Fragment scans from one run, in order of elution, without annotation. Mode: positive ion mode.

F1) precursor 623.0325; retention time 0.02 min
<peaks>
125.9928|4
247.9381|4
269.9338|4
287.9478|4
289.9453|6
290.9213|3
291.9403|4
331.9514|12
333.9496|4
351.9587|10
353.9521|5
373.9658|5
393.9696|23
395.9658|4
413.9740|15
415.9716|13
416.9646|4
455.9854|22
457.9789|8
475.9933|22
477.9882|39
478.9794|7
540.0059|100
541.0096|13
558.0156|36
623.0311|86
</peaks>

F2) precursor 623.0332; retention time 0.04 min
<peaks>
204.9736|3
267.9423|3
269.9350|4
287.9515|4
289.9428|8
290.9281|4
291.9407|4
292.9241|3
309.9493|4
311.9507|3
329.9627|4
331.9549|15
333.9490|4
349.9654|4
351.9582|8
353.9541|5
373.9691|5
391.9745|3
393.9731|22
395.9706|5
413.9741|17
415.9703|13
455.9871|18
457.9836|6
475.9916|21
476.9944|4
477.9891|40
478.9866|4
540.0060|100
541.0081|11
558.0181|31
559.0216|3
623.0308|94
</peaks>

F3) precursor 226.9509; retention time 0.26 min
<peaks>
96.0789|6
114.0679|23
116.0508|4
116.0745|4
124.0752|9
142.0865|100
156.0768|2
160.0411|3
164.9884|3
170.0731|2
</peaks>

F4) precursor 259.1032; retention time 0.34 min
<peaks>
114.0415|11
114.0679|100
116.0155|5
136.9250|6
140.0778|5
146.0942|8
147.0974|6
150.0941|5
163.9768|8
166.0654|14
183.9661|6
190.0966|5
190.9504|7
201.0955|6
206.9706|5
207.0327|5
207.0769|5
213.1330|6
220.9719|5
247.0887|5
</peaks>

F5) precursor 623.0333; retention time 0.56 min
<peaks>
125.9912|4
204.9719|3
269.9402|4
274.9381|4
287.9439|5
289.9438|9
290.9295|4
291.9356|5
311.9469|3
329.9561|4
331.9527|11
333.9482|5
351.9572|8
352.9529|3
353.9479|6
371.9680|3
373.9630|7
391.9762|3
393.9711|23
395.9709|5
411.9764|3
413.9731|14
415.9757|16
416.9608|3
455.9882|21
457.9821|5
475.9945|24
477.9867|36
478.9855|6
540.0046|100
541.0089|13
558.0188|33
558.9880|3
559.0164|4
623.0300|82
</peaks>

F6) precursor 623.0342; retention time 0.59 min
<peaks>
125.9921|5
247.9327|3
269.9402|4
274.9334|3
287.9472|4
289.9423|9
290.9269|5
291.9380|4
292.9241|3
311.9441|4
329.9561|3
331.9547|13
333.9451|3
351.9634|10
352.9437|5
353.9615|5
373.9668|4
391.9737|5
393.9687|24
395.9589|4
413.9763|14
415.9752|13
455.9887|17
457.9833|6
475.9927|26
477.9891|42
478.9879|5
540.0046|100
541.0067|11
558.0192|33
559.0189|6
623.0332|91
</peaks>

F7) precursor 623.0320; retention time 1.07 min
<peaks>
125.9929|4
269.9370|5
287.9491|5
289.9438|8
290.9286|4
291.9362|4
329.9596|5
331.9542|14
351.9593|10
353.9523|5
373.9592|3
393.9705|22
395.9651|4
413.9783|17
415.9695|15
455.9886|17
457.9814|6
475.9955|24
477.9903|43
478.9805|5
539.8738|3
540.0051|100
541.0095|12
558.0173|34
559.0251|4
623.0320|94
</peaks>

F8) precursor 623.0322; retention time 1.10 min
<peaks>
125.9934|4
269.9374|6
287.9466|4
289.9442|7
290.9312|5
291.9336|4
309.9473|4
311.9466|4
329.9561|4
331.9518|13
333.9498|4
351.9606|10
352.9476|4
353.9565|4
371.9663|3
373.9639|6
393.9701|23
395.9647|5
411.9799|4
413.9774|17
415.9701|12
416.9589|4
455.9882|22
457.9828|6
475.9948|24
477.9907|38
478.9727|4
540.0058|100
541.0115|12
558.0180|33
559.0198|5
623.0311|90
</peaks>

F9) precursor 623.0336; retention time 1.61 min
<peaks>
125.9922|4
204.9762|3
245.9368|3
247.9321|4
248.9806|3
269.9355|4
287.9490|6
289.9463|7
290.9320|4
291.9395|5
329.9585|5
331.9522|14
333.9535|6
351.9585|12
352.9456|4
353.9491|4
354.9489|4
373.9628|4
393.9696|29
395.9637|3
413.9757|14
414.9665|4
415.9716|13
416.9605|4
455.9865|18
457.9796|8
475.9930|22
476.9979|3
477.9881|42
478.9899|7
494.0129|3
540.0061|100
541.0103|13
558.0173|32
559.0207|5
623.0307|84
</peaks>

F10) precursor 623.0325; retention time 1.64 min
<peaks>
125.9930|4
204.9717|4
269.9396|4
274.9366|3
287.9413|4
289.9432|10
290.9266|5
291.9346|4
309.9435|3
329.9578|5
331.9519|13
333.9489|6
349.9640|4
351.9585|8
352.9438|4
353.9552|5
373.9648|4
393.9696|21
395.9605|4
411.9785|4
413.9758|17
415.9720|14
416.9563|4
455.9856|20
457.9853|7
475.9912|20
477.9902|38
478.9914|5
494.0077|3
540.0070|100
541.0085|13
558.0166|31
559.0207|3
623.0321|87
</peaks>

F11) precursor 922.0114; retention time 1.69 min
<peaks>
301.1425|21
302.1429|6
565.9719|7
644.0167|7
922.0128|100
</peaks>

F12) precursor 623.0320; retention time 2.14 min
<peaks>
204.9749|4
245.9396|3
267.9429|4
269.9384|5
274.9312|4
287.9477|5
289.9449|8
290.9254|4
291.9409|4
311.9503|4
329.9580|5
331.9532|15
333.9484|7
351.9588|8
352.9391|3
353.9572|4
373.9622|4
393.9696|22
395.9660|5
413.9771|13
415.9731|17
455.9867|23
457.9825|5
475.9943|23
477.9888|40
478.9946|5
540.0055|100
541.0060|11
558.0157|34
623.0333|94
</peaks>

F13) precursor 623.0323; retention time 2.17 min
<peaks>
125.9934|4
204.9730|3
247.9328|3
269.9393|6
274.9326|4
287.9440|4
289.9428|7
290.9307|5
291.9396|4
292.9252|3
311.9445|5
329.9553|4
331.9537|11
333.9487|5
349.9663|4
351.9599|10
352.9421|3
353.9523|5
371.9668|4
373.9637|5
393.9714|27
395.9661|6
413.9772|17
415.9749|15
416.9633|4
455.9876|20
457.9786|5
475.9940|23
477.9891|38
478.9869|5
540.0048|100
541.0054|13
558.0170|30
559.0115|4
623.0330|78
</peaks>

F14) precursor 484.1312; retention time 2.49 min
<peaks>
126.0217|11
149.0956|6
163.0773|8
164.0358|4
165.0925|57
166.0957|12
191.1138|4
200.0919|4
201.1316|5
202.0792|4
207.1470|4
222.0825|7
234.0758|10
235.0864|4
236.0825|6
243.1083|5
243.1378|6
245.0468|100
246.0470|11
261.1450|6
341.0679|5
341.1070|6
</peaks>

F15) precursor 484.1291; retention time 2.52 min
<peaks>
126.0221|10
137.0910|6
137.1057|6
165.0938|75
166.0992|9
215.1400|7
222.0824|9
234.0775|12
242.0998|5
243.1328|29
244.9696|5
244.9982|6
245.0476|100
246.0294|5
246.0554|6
247.0501|9
261.1468|9
262.1436|5
297.0671|9
374.0987|5
</peaks>

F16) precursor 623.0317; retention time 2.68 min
<peaks>
125.9935|4
204.9744|4
267.9448|3
269.9418|4
287.9470|5
289.9437|7
290.9301|5
291.9395|4
311.9445|3
329.9589|4
331.9517|13
333.9514|5
351.9595|9
352.9406|3
353.9565|6
371.9710|4
373.9602|5
393.9693|26
395.9634|4
411.9853|3
413.9776|19
415.9712|16
416.9660|4
455.9866|20
457.9801|8
475.9894|22
477.0006|3
477.9880|42
478.9844|5
540.0063|100
541.0104|13
558.0168|31
559.0110|4
623.0312|90
</peaks>

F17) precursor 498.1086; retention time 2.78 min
<peaks>
99.0854|3
126.0229|9
145.0994|4
170.0351|3
173.1368|5
182.0558|4
192.0697|4
196.0755|4
197.0829|100
197.1335|5
198.0847|15
199.0902|3
208.0680|5
209.1329|3
211.0453|4
220.0466|3
227.1376|7
233.1298|5
234.0826|8
239.1806|4
240.1863|4
275.1261|8
277.0433|11
287.0679|3
290.1036|3
295.1394|3
317.2355|3
335.2327|9
336.2462|4
347.1269|3
353.2410|5
353.2743|4
403.0473|3
403.0803|3
460.2429|4
478.2691|4
</peaks>

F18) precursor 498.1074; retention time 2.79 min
<peaks>
112.0867|3
123.0815|4
126.0228|17
135.0844|3
144.0613|3
151.0785|3
159.1218|3
169.1013|4
183.1216|3
185.1309|6
195.1224|4
196.0271|4
196.0701|6
197.0157|4
197.0811|100
197.1340|7
198.0762|10
201.0893|3
208.0567|5
211.1336|3
216.1517|3
219.1064|4
233.1112|4
234.0842|9
236.0772|4
241.0648|3
241.0955|4
241.1543|3
247.1259|3
256.1223|3
269.1754|3
277.0380|34
293.1363|3
309.2078|3
353.1736|4
460.2487|3
</peaks>

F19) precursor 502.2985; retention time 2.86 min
<peaks>
97.1076|6
126.0243|9
142.0720|7
148.0017|14
157.1036|25
159.0829|5
159.1228|12
169.0862|9
183.1196|14
185.1324|8
187.1426|5
197.0815|100
197.1339|18
198.0838|56
199.0873|11
199.1461|7
205.1609|5
206.0482|5
208.0633|7
211.1488|13
223.1503|9
225.1625|13
227.1391|6
237.1627|5
239.1729|6
247.1049|7
250.1033|7
250.1786|5
253.1917|7
269.0667|6
277.0364|16
278.0438|6
279.0370|13
294.1503|8
301.1241|6
463.2748|5
</peaks>

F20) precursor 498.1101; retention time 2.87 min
<peaks>
126.0243|7
151.0768|3
154.0621|4
161.1326|3
169.0868|3
182.0563|3
196.0741|5
197.0819|100
198.0862|14
199.1422|2
208.0672|2
213.1612|3
233.1217|3
234.0811|7
261.1107|2
275.1287|2
277.0366|23
</peaks>

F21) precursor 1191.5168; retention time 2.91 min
<peaks>
337.2474|13
338.2625|4
355.2631|3
460.2543|6
462.0583|2
462.0947|3
462.1646|6
462.2666|100
463.1810|3
463.2707|33
464.2256|3
464.2768|6
480.1190|2
480.2764|40
481.2726|10
482.2841|3
498.2169|3
498.2889|9
536.2945|2
995.5471|4
</peaks>

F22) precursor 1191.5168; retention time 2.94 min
<peaks>
126.0141|5
159.1063|4
212.1486|4
223.1566|4
315.1322|4
333.2315|5
337.2535|15
338.2643|5
345.1907|5
418.0508|4
460.1612|4
460.2004|8
460.2490|23
461.2138|4
461.2585|12
462.1863|7
462.2658|100
463.1919|8
463.2624|23
464.2341|11
464.2723|9
476.2554|4
478.2523|6
480.2749|40
481.2783|14
483.2744|4
498.2348|4
498.2791|8
518.3004|4
520.2716|6
612.2712|5
</peaks>

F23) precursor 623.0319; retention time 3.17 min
<peaks>
125.9931|4
269.9368|5
287.9500|5
289.9433|9
290.9308|4
291.9380|5
309.9543|4
311.9464|3
329.9596|4
331.9532|12
333.9518|3
349.9651|4
351.9603|10
353.9551|4
373.9646|4
393.9698|25
395.9677|5
413.9736|15
415.9711|14
455.9868|20
457.9810|7
475.9927|24
477.9895|37
478.9867|4
540.0055|100
541.0092|12
558.0187|33
559.0194|4
623.0314|89
</peaks>

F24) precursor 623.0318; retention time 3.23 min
<peaks>
125.9933|4
204.9750|4
245.9407|4
269.9387|4
274.9329|3
287.9463|5
289.9456|8
290.9268|4
291.9381|5
309.9536|4
311.9500|3
329.9569|5
331.9538|13
333.9512|4
349.9664|3
351.9620|10
353.9574|5
373.9643|5
391.9754|4
393.9692|23
395.9689|5
413.9770|14
415.9718|14
455.9882|22
457.9826|7
475.9931|26
477.9889|35
478.9881|5
540.0055|100
541.0108|11
558.0156|31
559.0219|4
623.0308|91
</peaks>

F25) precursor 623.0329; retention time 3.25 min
<peaks>
125.9932|4
269.9375|4
274.9325|3
287.9468|5
289.9436|7
290.9259|5
291.9389|4
311.9462|4
329.9576|5
331.9526|12
333.9488|6
349.9644|3
351.9620|9
352.9459|4
353.9547|6
373.9657|5
393.9701|24
395.9671|5
413.9757|15
415.9709|15
455.9868|18
457.9864|7
475.9945|24
477.9896|38
478.9836|5
494.0042|4
540.0060|100
541.0112|13
558.0173|35
559.0181|3
623.0323|96
</peaks>

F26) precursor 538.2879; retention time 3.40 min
<peaks>
125.0948|7
126.0247|21
145.1005|10
148.0049|100
149.9972|10
157.1059|6
159.1192|8
161.1384|5
171.1099|8
197.0833|31
197.1375|9
211.1280|6
211.1525|6
227.1828|5
229.1498|6
237.1643|7
239.1808|5
250.1087|20
251.1749|6
253.1973|11
269.1899|7
277.0390|7
279.2073|6
295.2077|7
297.2174|8
349.2902|6
359.2237|6
377.2781|18
378.2876|5
395.2906|5
484.2507|16
485.2378|8
502.2913|13
503.2783|7
504.3103|6
520.3063|15
</peaks>

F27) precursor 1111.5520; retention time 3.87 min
<peaks>
335.2364|11
336.2365|11
351.2137|5
353.2419|8
460.2510|77
461.2529|25
462.2650|16
463.2643|9
464.2803|39
465.2887|12
476.2448|16
477.2528|4
478.2631|100
479.2653|32
480.2747|15
481.2788|5
482.2479|4
482.2981|12
494.2595|17
495.2304|4
496.1577|4
496.2713|61
497.2535|13
497.2778|16
498.2656|7
498.2906|8
504.2644|5
512.2708|12
514.2839|63
515.2771|17
516.2877|8
530.2694|4
532.2950|14
533.2985|4
534.2553|9
554.2878|7
</peaks>

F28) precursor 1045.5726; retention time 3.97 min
<peaks>
255.2131|2
335.2323|5
353.2455|5
460.2476|11
461.2593|3
462.2606|7
478.2614|100
479.2668|31
480.2706|11
481.2593|2
494.2569|2
496.2724|42
497.2758|15
498.2761|5
514.2824|34
515.2847|10
516.2888|3
532.2943|12
533.2952|4
534.2896|2
536.2652|7
</peaks>

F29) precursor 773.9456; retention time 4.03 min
<peaks>
319.2417|3
337.2506|15
338.2554|4
462.2656|100
463.2685|31
464.2672|9
480.2760|42
481.2801|13
482.2781|4
498.2859|28
499.2894|9
500.2899|3
516.2969|11
517.3000|3
</peaks>

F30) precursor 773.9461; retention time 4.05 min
<peaks>
319.2405|2
337.2517|16
338.2542|4
462.2656|100
463.2694|30
464.2676|9
480.2759|44
481.2794|13
482.2760|4
498.2866|29
499.2901|9
500.2879|3
516.2975|11
517.3032|3
</peaks>

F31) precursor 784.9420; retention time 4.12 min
<peaks>
148.0041|2
319.2411|4
337.2509|13
338.2541|6
395.2488|3
413.2596|5
414.2765|3
462.2664|89
463.2711|28
464.2652|8
480.2777|43
481.2768|12
482.2735|5
484.2257|3
484.2580|4
498.2888|23
499.2855|7
500.2806|3
502.2563|8
503.2620|4
516.2978|8
517.3036|3
520.2711|20
521.2712|6
538.2804|100
539.2837|27
540.2784|9
541.2783|2
</peaks>

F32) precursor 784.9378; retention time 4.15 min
<peaks>
148.0058|2
319.2424|5
337.2082|2
337.2529|16
338.2537|4
395.2567|4
413.2599|6
414.2712|2
462.2654|97
463.2714|28
464.2638|9
480.2762|39
481.2781|14
482.2778|5
484.2455|4
498.2901|22
499.2904|7
500.2768|2
502.2640|8
503.2668|3
516.2947|7
520.2708|20
521.2736|6
522.2639|3
538.1538|4
538.2803|100
539.2839|31
540.2822|9
</peaks>

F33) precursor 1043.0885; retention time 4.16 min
<peaks>
337.2562|5
462.2661|67
463.2747|19
464.2692|8
480.2778|64
481.2837|23
482.2740|6
498.2885|69
499.2893|22
500.2916|10
516.2963|43
517.3010|13
518.2969|4
520.2737|6
533.3210|2
538.1532|3
538.2816|100
539.2790|30
540.2803|11
541.2703|2
1013.6003|4
1031.4191|2
1031.5951|37
1032.6019|32
1033.6005|11
1034.5800|4
</peaks>

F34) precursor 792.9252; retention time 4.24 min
<peaks>
319.2417|4
337.2519|23
338.2382|2
338.2577|2
352.1598|2
413.2723|2
462.2658|100
463.1903|3
463.2693|30
464.2218|3
464.2641|11
465.2557|2
480.2751|40
481.2794|13
482.2825|4
498.2893|18
499.2937|5
500.2192|11
500.2827|3
501.2157|3
502.2134|3
502.2625|2
516.2853|5
517.3041|4
518.2251|8
520.2683|4
521.2757|3
536.2195|2
538.1677|2
538.2841|26
539.2842|4
554.2189|2
554.2559|5
555.2416|2
556.2339|2
560.2570|5
</peaks>

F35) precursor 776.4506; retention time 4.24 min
<peaks>
126.0227|2
319.2408|3
337.2513|18
338.2539|5
462.2658|100
463.2694|32
464.2660|10
480.2763|49
481.2794|16
482.2794|5
498.2867|26
499.2905|9
500.2896|3
516.2991|9
517.3005|3
</peaks>

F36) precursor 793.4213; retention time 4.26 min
<peaks>
126.0223|5
208.0662|3
227.1454|3
319.2411|6
337.2517|23
338.2537|6
354.1693|3
413.2602|6
462.1628|4
462.2650|100
463.2711|29
464.2697|9
465.2638|4
480.2780|40
481.2753|10
482.2757|6
484.2473|4
498.2903|17
499.2957|6
500.2061|9
501.2005|6
502.2146|4
502.2530|3
516.3002|3
517.3120|3
518.2162|7
520.2236|4
520.2722|10
521.2654|3
536.2482|3
538.1986|4
538.2844|26
539.2817|8
554.2479|6
555.2424|3
560.2654|6
</peaks>

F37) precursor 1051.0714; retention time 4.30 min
<peaks>
337.2518|5
462.2665|60
463.2738|14
464.2671|4
480.1863|4
480.2741|46
481.2789|18
482.2720|7
498.2894|61
499.2882|18
500.2839|7
502.2574|3
516.2216|3
516.2960|38
517.2078|2
517.3030|10
518.3074|6
519.3077|2
520.2724|10
521.2856|3
533.3237|4
538.2812|100
539.2878|20
540.2883|4
554.2560|3
560.2670|6
561.2644|2
1031.5974|19
1032.4425|2
1032.5963|13
1033.4858|2
1033.5796|7
1034.5293|3
1034.6261|3
</peaks>

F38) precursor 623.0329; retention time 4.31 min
<peaks>
125.9923|4
269.9379|5
287.9467|5
289.9440|7
290.9292|4
291.9385|4
329.9557|4
331.9535|13
351.9593|9
352.9471|4
353.9549|5
373.9602|4
393.9695|23
395.9660|5
413.9758|15
414.9702|4
415.9719|15
455.9863|18
457.9844|7
475.9942|24
477.9889|39
478.9891|5
540.0052|100
541.0092|13
558.0180|33
559.0165|4
623.0307|98
</peaks>

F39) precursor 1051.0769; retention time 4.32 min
<peaks>
337.2512|4
462.2686|57
463.1948|2
463.2648|16
464.2281|3
464.2710|6
465.2731|4
480.2793|60
481.2827|19
482.2770|6
498.2900|59
499.2887|16
500.2876|9
502.2566|3
516.2968|47
517.3071|16
518.3023|6
520.2672|10
521.2808|4
521.3152|4
533.3294|8
534.3353|4
538.1614|4
538.2801|100
539.1759|4
539.2833|32
540.2847|10
560.2665|4
1013.6021|3
1014.5951|2
1031.6017|21
1032.5992|11
1033.5471|5
1033.6049|10
1034.4695|2
1035.5494|4
</peaks>

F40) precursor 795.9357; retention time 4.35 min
<peaks>
199.1520|3
337.2571|20
338.2448|4
395.2582|6
413.2576|6
462.1665|6
462.2650|100
463.1736|3
463.2692|26
464.2707|10
465.2605|3
480.1621|5
480.2793|46
481.2754|17
482.2712|5
498.2308|4
498.2832|22
499.2918|8
500.2108|11
502.2597|9
504.2814|5
504.3224|8
505.3264|4
516.2983|8
517.2826|4
517.3167|4
518.2273|6
520.2723|21
521.2621|3
522.2739|4
522.3282|4
538.1196|3
538.2821|69
539.2885|19
540.2733|7
560.2578|16
</peaks>

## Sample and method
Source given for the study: animalia
MS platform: maXis
Preparation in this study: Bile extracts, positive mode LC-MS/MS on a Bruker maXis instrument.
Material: bile
Method: positive mode LC-MS/MS, maXis
Dataset: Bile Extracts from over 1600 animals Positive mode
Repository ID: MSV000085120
